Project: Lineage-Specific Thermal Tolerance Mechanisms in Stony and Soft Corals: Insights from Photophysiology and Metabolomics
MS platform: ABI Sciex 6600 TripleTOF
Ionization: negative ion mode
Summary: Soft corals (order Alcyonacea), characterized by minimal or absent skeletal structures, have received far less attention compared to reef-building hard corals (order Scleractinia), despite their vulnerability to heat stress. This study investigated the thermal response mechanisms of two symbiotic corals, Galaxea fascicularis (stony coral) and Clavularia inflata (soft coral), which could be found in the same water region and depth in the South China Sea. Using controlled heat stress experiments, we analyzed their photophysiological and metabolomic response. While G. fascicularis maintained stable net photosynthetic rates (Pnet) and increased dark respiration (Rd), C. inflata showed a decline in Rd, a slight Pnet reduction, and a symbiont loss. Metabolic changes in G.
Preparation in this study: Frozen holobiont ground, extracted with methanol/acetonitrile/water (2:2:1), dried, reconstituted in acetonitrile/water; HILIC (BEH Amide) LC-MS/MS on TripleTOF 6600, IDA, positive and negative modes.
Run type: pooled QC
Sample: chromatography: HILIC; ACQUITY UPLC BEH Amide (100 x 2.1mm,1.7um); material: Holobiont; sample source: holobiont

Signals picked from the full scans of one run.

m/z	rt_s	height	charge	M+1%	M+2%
619.020	371	1.0e6	-	-	-
1033.432	371	9.5e5	2	147	-
589.930	371	9.2e5	-	-	-
70.338	371	8.7e5	-	-	-
654.894	371	8.6e5	-	-	-
1057.395	371	8.5e5	2	130	-
664.420	371	8.3e5	2	84	-
635.003	371	7.9e5	-	-	-
116.972	371	7.4e5	-	-	-
844.964	371	1.5e7	1	21	6
124.002	371	1.4e7	-	-	-
263.013	371	1.4e7	1	8	-
778.992	371	1.4e7	1	19	8
591.025	371	1.3e7	1	16	-
868.925	371	1.1e7	1	24	8
950.928	371	1.1e7	1	16	-
926.967	371	1.1e7	1	28	-
786.922	371	1.0e7	1	17	-
903.006	371	9.1e6	1	24	-
860.995	371	8.3e6	1	21	-
704.919	371	8.2e6	1	21	-
668.978	371	8.2e6	2	42	-
884.956	371	8.1e6	1	48	12
733.940	371	8.0e6	2	44	-
639.956	371	7.8e6	1	20	-
802.953	371	7.4e6	-	-	-
700.954	371	7.0e6	-	-	-
815.943	371	6.9e6	1	20	-
794.938	371	6.7e6	-	-	-
803.960	371	6.6e6	-	-	-
712.935	371	6.5e6	-	-	-
709.979	371	6.0e6	2	45	-
127.997	371	5.9e6	-	-	-
647.973	371	5.6e6	-	-	-
966.959	371	5.4e6	1	31	-
892.886	371	5.3e6	1	23	-
880.906	371	5.2e6	-	-	-
839.904	371	5.0e6	1	31	-
688.973	371	4.7e6	-	-	-
835.940	371	4.4e6	-	-	-
